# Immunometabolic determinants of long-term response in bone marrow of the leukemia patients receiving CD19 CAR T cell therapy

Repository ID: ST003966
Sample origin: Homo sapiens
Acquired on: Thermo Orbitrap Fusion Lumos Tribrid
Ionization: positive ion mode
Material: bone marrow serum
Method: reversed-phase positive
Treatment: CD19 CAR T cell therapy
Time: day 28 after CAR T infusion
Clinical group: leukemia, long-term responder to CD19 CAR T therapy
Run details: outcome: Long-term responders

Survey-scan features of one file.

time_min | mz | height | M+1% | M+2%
12.70 | 178.288 | 3.6e6 | - | -
12.71 | 453.210 | 1.0e6 | - | -
12.71 | 409.184 | 8.1e5 | - | -
12.72 | 1296.363 | 2.3e6 | 69 | -
12.72 | 353.157 | 1.7e6 | - | -
12.73 | 278.139 | 2.0e6 | - | -
12.73 | 367.173 | 1.8e6 | - | -
12.73 | 137.096 | 1.7e6 | - | -
12.73 | 334.186 | 1.6e6 | - | -
12.73 | 266.139 | 1.4e6 | - | -
12.73 | 397.184 | 1.4e6 | - | -
12.73 | 395.168 | 1.3e6 | - | -
12.73 | 411.199 | 1.3e6 | - | -
12.73 | 339.142 | 1.3e6 | - | -
12.73 | 309.131 | 1.2e6 | - | -
12.73 | 383.168 | 1.2e6 | - | -
12.73 | 445.178 | 1.2e6 | - | -
12.73 | 119.085 | 1.1e6 | - | -
12.73 | 455.225 | 1.1e6 | - | -
12.73 | 267.159 | 1.1e6 | - | -
12.73 | 469.241 | 9.9e5 | - | -
12.73 | 109.065 | 9.3e5 | - | -
12.73 | 506.296 | 9.1e5 | - | -
12.73 | 561.487 | 8.6e5 | - | -
12.73 | 378.249 | 8.5e5 | - | -
12.73 | 397.221 | 8.5e5 | - | -
12.73 | 147.080 | 8.1e5 | - | -
12.74 | 290.160 | 1.5e6 | - | -
12.74 | 297.131 | 9.1e5 | - | -
12.77 | 169.086 | 1.9e6 | - | -
12.77 | 439.231 | 1.4e6 | - | -
12.77 | 337.162 | 1.4e6 | - | -
12.77 | 295.116 | 1.3e6 | - | -
12.78 | 178.290 | 3.4e6 | - | -
12.78 | 381.189 | 1.9e6 | - | -
12.78 | 981.278 | 1.7e6 | 82 | 56
12.78 | 980.278 | 1.6e6 | - | -
12.78 | 195.123 | 1.2e6 | - | -
12.78 | 395.205 | 1.1e6 | - | -
12.78 | 460.204 | 1.1e6 | - | -
12.78 | 437.215 | 1.0e6 | - | -
12.78 | 153.091 | 1.0e6 | - | -
12.78 | 327.179 | 9.9e5 | - | -
12.78 | 295.152 | 8.3e5 | - | -
12.79 | 423.199 | 9.9e5 | - | -
12.80 | 383.205 | 1.2e6 | - | -
12.80 | 379.173 | 9.3e5 | - | -
12.81 | 217.105 | 1.3e6 | - | -
12.82 | 369.189 | 1.0e6 | - | -
12.82 | 269.138 | 8.1e5 | - | -
12.83 | 351.178 | 1.0e6 | - | -
12.84 | 1072.308 | 1.1e6 | 93 | -
12.84 | 441.210 | 8.8e5 | - | -
12.86 | 311.147 | 1.5e6 | - | -
12.86 | 425.215 | 1.4e6 | - | -
12.86 | 325.163 | 1.2e6 | - | -
12.86 | 758.222 | 1.0e6 | - | -
12.86 | 341.195 | 1.0e6 | - | -
12.86 | 339.179 | 8.6e5 | - | -
12.88 | 778.536 | 8.5e5 | - | -
12.90 | 768.553 | 9.1e5 | 62 | -
12.90 | 724.528 | 8.2e5 | - | -
12.91 | 828.552 | 2.3e6 | 65 | -
12.91 | 830.566 | 2.3e6 | - | -
12.91 | 832.583 | 2.1e6 | - | -
12.91 | 834.600 | 2.1e6 | 65 | -
12.91 | 730.539 | 8.8e5 | - | -
12.91 | 497.272 | 8.6e5 | - | -
12.92 | 703.575 | 2.6e6 | - | -
12.92 | 128.143 | 1.1e6 | - | -
12.92 | 118.123 | 9.4e5 | - | -
12.92 | 213.113 | 9.0e5 | - | -
12.92 | 792.591 | 8.4e5 | - | -
12.93 | 202.217 | 4.2e6 | - | -
12.93 | 138.091 | 3.7e6 | - | -
12.93 | 130.159 | 2.7e6 | - | -
12.93 | 222.149 | 1.5e6 | - | -
12.93 | 173.201 | 1.3e6 | - | -
12.93 | 186.222 | 1.2e6 | - | -
12.93 | 804.552 | 5.8e6 | 59 | -
12.93 | 250.144 | 3.6e6 | - | -
12.93 | 518.322 | 3.5e6 | - | -
12.93 | 180.102 | 3.3e6 | - | -
12.93 | 145.170 | 2.6e6 | - | -
12.93 | 234.149 | 2.6e6 | - | -
12.93 | 165.113 | 2.1e6 | - | -
12.93 | 272.150 | 1.9e6 | - | -
12.93 | 323.147 | 1.9e6 | - | -
12.93 | 490.280 | 1.9e6 | - | -
12.93 | 226.952 | 1.8e6 | - | -
12.93 | 220.133 | 1.8e6 | - | -
12.93 | 848.539 | 1.5e6 | 54 | -
12.93 | 833.587 | 1.4e6 | - | -
12.93 | 764.524 | 1.3e6 | - | -
12.93 | 757.557 | 1.3e6 | - | -
12.93 | 744.554 | 1.2e6 | - | -
12.93 | 525.375 | 1.2e6 | - | -
12.93 | 308.186 | 1.2e6 | - | -
12.93 | 230.140 | 1.2e6 | - | -
12.93 | 152.107 | 1.0e6 | - | -
12.93 | 238.144 | 9.9e5 | - | -
12.93 | 483.257 | 8.9e5 | - | -
12.93 | 766.533 | 8.2e5 | - | -
12.94 | 810.599 | 4.6e6 | 49 | -
12.94 | 786.595 | 3.7e6 | 34 | -
12.94 | 732.554 | 2.9e6 | 40 | -
12.94 | 224.128 | 2.7e6 | - | -
12.94 | 522.356 | 1.9e6 | - | -
12.94 | 761.581 | 1.8e6 | - | -
12.94 | 766.575 | 1.5e6 | - | -
12.94 | 701.560 | 1.4e6 | - | -
12.94 | 704.578 | 1.4e6 | - | -
12.94 | 831.570 | 1.1e6 | - | -
12.96 | 860.493 | 2.7e6 | - | -
12.97 | 142.980 | 2.2e6 | - | -
12.97 | 862.494 | 2.1e6 | - | -
12.98 | 309.901 | 5.9e6 | - | -
12.98 | 132.531 | 5.0e6 | - | -
12.98 | 187.981 | 4.9e6 | - | -
12.98 | 441.816 | 4.7e6 | - | -
12.98 | 184.002 | 4.0e6 | - | -
12.98 | 126.967 | 3.6e6 | - | -
12.98 | 113.518 | 3.5e6 | - | -
12.98 | 226.012 | 2.9e6 | - | -
12.98 | 102.954 | 2.7e6 | - | -
12.98 | 411.826 | 2.5e6 | - | -
12.98 | 461.831 | 2.2e6 | 71 | -
12.98 | 182.022 | 2.2e6 | - | -
12.98 | 337.907 | 2.1e6 | - | -
12.98 | 132.035 | 1.3e6 | - | -
12.99 | 147.952 | 5.9e6 | - | -
12.99 | 665.673 | 5.6e6 | - | -
12.99 | 117.980 | 5.0e6 | - | -
12.99 | 133.975 | 4.4e6 | - | -
12.99 | 252.858 | 3.9e6 | - | -
12.99 | 632.770 | 3.1e6 | - | -
12.99 | 483.712 | 3.1e6 | - | -
12.99 | 515.747 | 2.9e6 | - | -
12.99 | 564.746 | 2.8e6 | - | -
12.99 | 124.964 | 2.8e6 | - | -
12.99 | 630.774 | 2.7e6 | - | -
12.99 | 119.975 | 2.3e6 | - | -
12.99 | 372.794 | 2.0e6 | - | -
12.99 | 135.970 | 1.8e6 | - | -
12.99 | 560.754 | 1.7e6 | - | -
12.99 | 556.678 | 1.3e6 | - | -
13.00 | 112.518 | 5.7e6 | - | -
13.00 | 664.675 | 5.0e6 | - | -
13.00 | 1010.420 | 3.9e6 | - | -
13.00 | 415.817 | 3.6e6 | - | -
13.00 | 631.772 | 3.6e6 | - | -
13.00 | 663.677 | 3.5e6 | - | -
13.00 | 440.818 | 3.5e6 | - | -
13.00 | 106.520 | 3.2e6 | - | -
13.00 | 101.964 | 3.2e6 | - | -
13.00 | 146.988 | 3.1e6 | - | -
13.00 | 181.015 | 2.9e6 | - | -
13.00 | 306.917 | 2.9e6 | - | -
13.00 | 178.287 | 2.7e6 | - | -
13.00 | 516.744 | 2.6e6 | - | -
13.00 | 112.516 | 2.4e6 | - | -
13.00 | 120.965 | 2.2e6 | - | -
13.00 | 589.747 | 2.2e6 | - | -
13.00 | 482.842 | 2.0e6 | - | -
13.00 | 812.606 | 1.9e6 | - | -
13.00 | 149.952 | 1.4e6 | - | -
13.01 | 296.881 | 5.0e6 | - | -
13.01 | 442.814 | 4.0e6 | - | -
13.01 | 563.748 | 3.5e6 | - | -
13.01 | 517.742 | 3.5e6 | 43 | -
13.01 | 561.752 | 3.4e6 | - | -
13.01 | 109.515 | 3.3e6 | - | -
13.01 | 494.712 | 3.0e6 | 95 | -
13.01 | 494.212 | 2.8e6 | - | -
13.01 | 119.957 | 2.8e6 | - | -
13.01 | 443.812 | 2.8e6 | - | -
13.01 | 107.019 | 2.7e6 | - | -
13.01 | 251.860 | 2.6e6 | - | -
13.01 | 126.970 | 2.0e6 | - | -
13.01 | 169.984 | 1.9e6 | - | -
13.02 | 666.671 | 5.7e6 | 68 | 34
13.02 | 125.962 | 4.3e6 | - | -
13.02 | 590.745 | 2.8e6 | - | -
13.02 | 481.845 | 2.7e6 | - | -
13.02 | 416.815 | 2.1e6 | - | -
13.02 | 712.677 | 1.8e6 | - | -
13.02 | 126.960 | 1.4e6 | - | -
13.02 | 121.023 | 1.3e6 | - | -
13.03 | 562.750 | 4.9e6 | - | -
13.03 | 134.972 | 4.2e6 | - | -
13.03 | 591.743 | 2.9e6 | - | -
13.03 | 120.025 | 2.7e6 | - | -
13.03 | 506.713 | 2.2e6 | - | -
13.03 | 337.167 | 2.2e6 | - | -
13.03 | 152.071 | 2.2e6 | - | -
13.03 | 166.994 | 1.6e6 | - | -
13.03 | 270.869 | 1.5e6 | - | -
13.03 | 713.675 | 1.4e6 | - | -
13.04 | 401.264 | 2.1e6 | - | -
13.04 | 123.040 | 1.9e6 | - | -
13.04 | 506.213 | 1.9e6 | - | -
13.04 | 305.919 | 1.9e6 | - | -
13.04 | 299.964 | 1.9e6 | - | -
13.04 | 110.009 | 1.2e6 | - | -
13.05 | 408.248 | 3.9e6 | - | -
13.05 | 496.220 | 2.6e6 | - | -
13.05 | 118.028 | 2.3e6 | - | -
13.05 | 481.713 | 2.1e6 | - | -
13.05 | 307.915 | 2.0e6 | - | -
13.05 | 379.243 | 1.2e6 | - | -
13.05 | 421.255 | 1.0e6 | - | -
13.06 | 125.972 | 5.8e6 | - | -
13.06 | 151.035 | 3.4e6 | - | -
13.06 | 258.937 | 2.1e6 | - | -
13.06 | 388.562 | 1.8e6 | - | -
13.06 | 247.167 | 1.3e6 | - | -
13.06 | 507.719 | 1.3e6 | - | -
13.06 | 502.329 | 1.2e6 | - | -
13.06 | 329.593 | 9.6e5 | - | -
13.06 | 257.939 | 9.6e5 | - | -
13.07 | 423.572 | 1.8e6 | - | -
13.07 | 194.118 | 1.2e6 | - | -
13.07 | 504.345 | 1.2e6 | - | -
13.07 | 101.014 | 1.0e6 | - | -
13.08 | 482.213 | 5.7e6 | - | -
13.08 | 116.972 | 5.5e6 | - | -
13.08 | 702.187 | 3.8e6 | - | -
13.08 | 861.493 | 3.1e6 | - | -
13.08 | 495.719 | 2.7e6 | - | -
13.08 | 328.594 | 2.4e6 | - | -
13.08 | 379.742 | 2.2e6 | - | -
13.08 | 403.058 | 1.8e6 | - | -
13.08 | 885.494 | 1.6e6 | - | -
13.08 | 400.764 | 1.4e6 | - | -
13.08 | 175.955 | 1.1e6 | - | -
13.08 | 456.583 | 1.0e6 | - | -
13.08 | 701.188 | 2.9e6 | - | -
13.08 | 328.095 | 2.4e6 | - | -
13.08 | 329.094 | 1.8e6 | - | -
13.08 | 835.604 | 1.7e6 | - | -
13.08 | 422.845 | 1.5e6 | - | -
13.08 | 289.177 | 1.4e6 | - | -
13.08 | 361.168 | 8.2e5 | - | -
13.09 | 408.748 | 2.1e6 | - | -
13.09 | 423.843 | 2.0e6 | - | -
13.09 | 407.748 | 1.9e6 | - | -
13.09 | 707.376 | 1.8e6 | - | -
13.09 | 393.574 | 1.6e6 | - | -
13.09 | 311.662 | 1.5e6 | 42 | -
13.09 | 292.926 | 1.5e6 | - | -
13.10 | 273.917 | 2.1e6 | - | -
13.10 | 368.841 | 1.7e6 | - | -
13.10 | 315.941 | 1.6e6 | - | -
13.10 | 703.186 | 1.5e6 | 48 | -
13.10 | 299.143 | 1.4e6 | - | -
13.10 | 423.770 | 1.2e6 | - | -
13.10 | 102.535 | 1.1e6 | - | -
13.10 | 403.558 | 1.1e6 | - | -
13.10 | 787.530 | 1.0e6 | - | -
13.10 | 111.039 | 1.0e6 | - | -
13.10 | 424.778 | 8.3e5 | - | -
13.11 | 288.161 | 4.3e6 | - | -
13.11 | 307.150 | 3.5e6 | - | -
13.11 | 410.762 | 2.7e6 | 62 | -
13.11 | 139.018 | 1.8e6 | - | -
13.11 | 757.557 | 1.7e6 | - | -
13.11 | 420.248 | 1.6e6 | - | -
13.11 | 473.226 | 1.6e6 | 74 | -
13.11 | 646.428 | 1.4e6 | - | -
13.11 | 627.724 | 8.2e5 | - | -
13.12 | 655.414 | 2.4e6 | - | -
13.12 | 339.622 | 2.3e6 | 56 | -
13.12 | 317.660 | 2.1e6 | - | -
13.12 | 276.633 | 1.4e6 | - | -
13.12 | 339.123 | 1.3e6 | - | -
13.12 | 318.658 | 1.2e6 | - | -
13.12 | 707.877 | 1.1e6 | - | -
13.12 | 683.216 | 9.4e5 | - | -
13.12 | 112.978 | 9.3e5 | - | -
13.12 | 800.034 | 9.1e5 | - | -
13.12 | 729.590 | 8.2e5 | - | -
13.12 | 792.590 | 8.1e5 | - | -
13.13 | 553.258 | 5.7e6 | 49 | -
13.13 | 525.300 | 5.7e6 | 28 | -
13.13 | 117.959 | 5.2e6 | - | -
13.13 | 655.915 | 4.5e6 | 67 | -
13.13 | 276.652 | 4.2e6 | 28 | -
13.13 | 580.292 | 3.8e6 | 25 | -
13.13 | 598.265 | 3.7e6 | - | -
13.13 | 552.259 | 2.5e6 | - | -
13.13 | 327.596 | 2.3e6 | - | -
13.13 | 811.603 | 2.2e6 | - | -
13.13 | 411.769 | 2.1e6 | - | -
13.13 | 350.107 | 1.9e6 | - | -
13.13 | 766.574 | 1.8e6 | - | -
13.13 | 318.160 | 1.7e6 | - | -
13.13 | 667.414 | 1.7e6 | 110 | -
13.13 | 277.132 | 1.6e6 | 42 | -
13.13 | 315.028 | 1.6e6 | - | -
13.13 | 544.273 | 1.6e6 | - | -
13.13 | 422.762 | 1.5e6 | 66 | -
13.13 | 319.109 | 1.5e6 | 61 | -
13.13 | 764.521 | 1.4e6 | - | -
13.13 | 318.609 | 1.3e6 | - | -
13.13 | 395.220 | 1.1e6 | - | -
13.13 | 181.988 | 1.0e6 | - | -
13.13 | 754.538 | 9.7e5 | - | -
13.13 | 681.421 | 9.2e5 | - | -
13.13 | 396.218 | 9.0e5 | - | -
13.14 | 552.759 | 3.1e6 | - | -
13.14 | 314.030 | 2.5e6 | - | -
13.14 | 499.348 | 2.2e6 | - | -
13.14 | 348.109 | 2.0e6 | - | -
13.14 | 288.662 | 1.8e6 | - | -
13.14 | 124.087 | 1.6e6 | - | -
13.14 | 240.100 | 1.4e6 | - | -
13.14 | 646.930 | 1.2e6 | - | -
13.14 | 316.025 | 1.2e6 | - | -
13.14 | 369.508 | 1.2e6 | - | -
13.14 | 627.224 | 1.1e6 | - | -
13.14 | 399.765 | 9.0e5 | - | -
13.14 | 680.417 | 8.7e5 | - | -
13.14 | 354.932 | 8.6e5 | - | -
13.14 | 833.587 | 8.4e5 | - | -
13.15 | 307.651 | 1.5e6 | - | -
13.15 | 140.962 | 1.4e6 | - | -
13.15 | 669.422 | 1.1e6 | - | -
13.15 | 355.056 | 1.0e6 | - | -
13.15 | 182.962 | 9.5e5 | - | -
13.16 | 515.313 | 3.9e6 | 61 | -
13.16 | 184.073 | 2.4e6 | - | -
13.16 | 295.648 | 2.2e6 | - | -
13.16 | 834.599 | 1.8e6 | - | -
13.16 | 543.773 | 1.0e6 | - | -
13.16 | 109.522 | 9.7e5 | - | -
13.16 | 538.815 | 8.8e5 | - | -
13.17 | 991.671 | 4.6e6 | 46 | -
13.17 | 832.583 | 1.5e6 | - | -
13.17 | 772.465 | 1.2e6 | 88 | -
13.17 | 744.553 | 1.2e6 | - | -
13.17 | 466.329 | 8.1e5 | - | -
13.18 | 780.552 | 3.7e6 | 55 | -
13.18 | 756.553 | 3.5e6 | - | -
13.18 | 702.562 | 1.1e6 | - | -
13.18 | 804.552 | 1.1e6 | 53 | -
13.18 | 522.801 | 8.5e5 | - | -
13.19 | 223.989 | 5.3e6 | - | -
13.19 | 732.553 | 3.4e6 | 43 | -
13.20 | 703.574 | 4.6e6 | 44 | 11
13.20 | 178.289 | 2.4e6 | - | -
13.20 | 591.262 | 1.8e6 | - | -
13.20 | 730.538 | 1.5e6 | 55 | -
13.20 | 675.543 | 1.2e6 | 47 | -
13.20 | 130.522 | 1.0e6 | - | -
13.21 | 111.522 | 4.6e6 | - | -
13.21 | 100.513 | 3.8e6 | - | -
13.21 | 119.014 | 3.2e6 | - | -
13.22 | 195.993 | 3.1e6 | - | -
13.22 | 701.559 | 2.4e6 | - | -
13.22 | 154.967 | 1.5e6 | - | -
13.22 | 112.967 | 1.5e6 | - | -
13.22 | 178.991 | 1.2e6 | - | -
13.22 | 108.023 | 1.0e6 | - | -
13.22 | 224.989 | 8.2e5 | - | -
13.23 | 165.983 | 5.2e6 | - | -
13.25 | 149.988 | 1.3e6 | - | -
13.27 | 167.998 | 1.6e6 | - | -
13.28 | 126.972 | 3.4e6 | - | -
13.28 | 544.338 | 1.1e6 | - | -
13.29 | 540.304 | 8.9e5 | - | -
13.30 | 147.031 | 2.6e6 | - | -
13.30 | 280.655 | 1.2e6 | - | -
13.31 | 289.642 | 1.1e6 | - | -
13.31 | 150.014 | 1.1e6 | - | -
13.34 | 132.004 | 2.2e6 | - | -
13.34 | 296.147 | 2.1e6 | - | -
13.34 | 290.141 | 1.2e6 | - | -
13.34 | 173.030 | 1.2e6 | - | -
13.37 | 288.641 | 2.5e6 | 27 | -
13.38 | 145.035 | 3.3e6 | - | -
13.43 | 111.984 | 2.6e6 | - | -
13.44 | 115.964 | 2.8e6 | - | -
13.44 | 110.522 | 8.6e5 | - | -
13.45 | 152.995 | 1.1e6 | - | -
13.46 | 138.995 | 2.0e6 | - | -
13.50 | 172.977 | 4.3e6 | - | -
13.50 | 130.966 | 2.7e6 | - | -
13.50 | 159.969 | 1.7e6 | - | -
13.50 | 287.889 | 1.6e6 | - | -
13.50 | 147.971 | 1.6e6 | - | -
13.50 | 299.913 | 1.4e6 | - | -
13.50 | 131.974 | 1.3e6 | - | -
13.50 | 276.897 | 1.2e6 | - | -
13.50 | 304.892 | 1.1e6 | - | -
13.50 | 139.963 | 1.0e6 | - | -
13.50 | 114.964 | 9.2e5 | - | -
13.51 | 111.968 | 2.5e6 | - | -
13.51 | 184.961 | 8.3e5 | - | -
13.53 | 115.964 | 2.3e6 | - | -
13.54 | 155.994 | 8.6e5 | - | -
